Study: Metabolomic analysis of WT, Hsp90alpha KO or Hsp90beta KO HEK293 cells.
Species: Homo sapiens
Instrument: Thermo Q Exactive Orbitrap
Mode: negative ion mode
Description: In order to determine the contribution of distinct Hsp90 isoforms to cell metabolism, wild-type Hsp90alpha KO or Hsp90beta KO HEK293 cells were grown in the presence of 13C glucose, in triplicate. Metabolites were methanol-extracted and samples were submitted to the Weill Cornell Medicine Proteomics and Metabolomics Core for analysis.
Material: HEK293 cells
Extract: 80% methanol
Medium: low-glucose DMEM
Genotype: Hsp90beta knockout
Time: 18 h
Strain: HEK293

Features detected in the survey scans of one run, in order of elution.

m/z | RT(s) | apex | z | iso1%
196.073 | 716 | 3.6e4 | - | -
371.071 | 717 | 2.5e5 | - | -
407.058 | 717 | 1.9e5 | - | -
517.112 | 717 | 1.8e5 | - | -
139.004 | 717 | 1.7e5 | - | -
385.052 | 717 | 1.2e5 | - | -
185.155 | 717 | 9.9e4 | - | -
273.966 | 717 | 5.8e4 | - | -
568.145 | 717 | 5.8e4 | - | -
134.025 | 717 | 5.7e4 | - | -
163.040 | 717 | 4.6e4 | - | -
437.073 | 717 | 4.6e4 | - | -
117.075 | 717 | 4.5e4 | - | -
349.064 | 718 | 3.4e5 | - | -
443.046 | 718 | 1.8e5 | - | -
643.137 | 718 | 1.3e5 | - | -
256.044 | 718 | 1.3e5 | - | -
145.087 | 718 | 7.3e4 | - | -
212.075 | 718 | 5.7e4 | - | -
167.035 | 718 | 4.6e4 | - | -
163.015 | 718 | 4.5e4 | - | -
139.040 | 718 | 4.4e4 | - | -
139.999 | 718 | 4.1e4 | - | -
604.133 | 718 | 4.0e4 | - | -
174.025 | 720 | 1.6e5 | - | -
654.087 | 720 | 1.3e5 | - | -
618.099 | 720 | 1.1e5 | - | -
865.135 | 720 | 9.7e4 | - | -
318.061 | 720 | 8.1e4 | - | -
157.014 | 720 | 5.1e4 | - | -
307.997 | 720 | 5.0e4 | - | -
854.183 | 720 | 4.6e4 | - | -
128.072 | 720 | 4.4e4 | - | -
127.004 | 721 | 9.5e4 | - | -
185.057 | 721 | 9.4e4 | - | -
473.061 | 721 | 8.3e4 | - | -
168.030 | 721 | 7.5e4 | - | -
169.062 | 721 | 7.5e4 | - | -
161.036 | 721 | 7.2e4 | - | -
162.056 | 721 | 6.7e4 | - | -
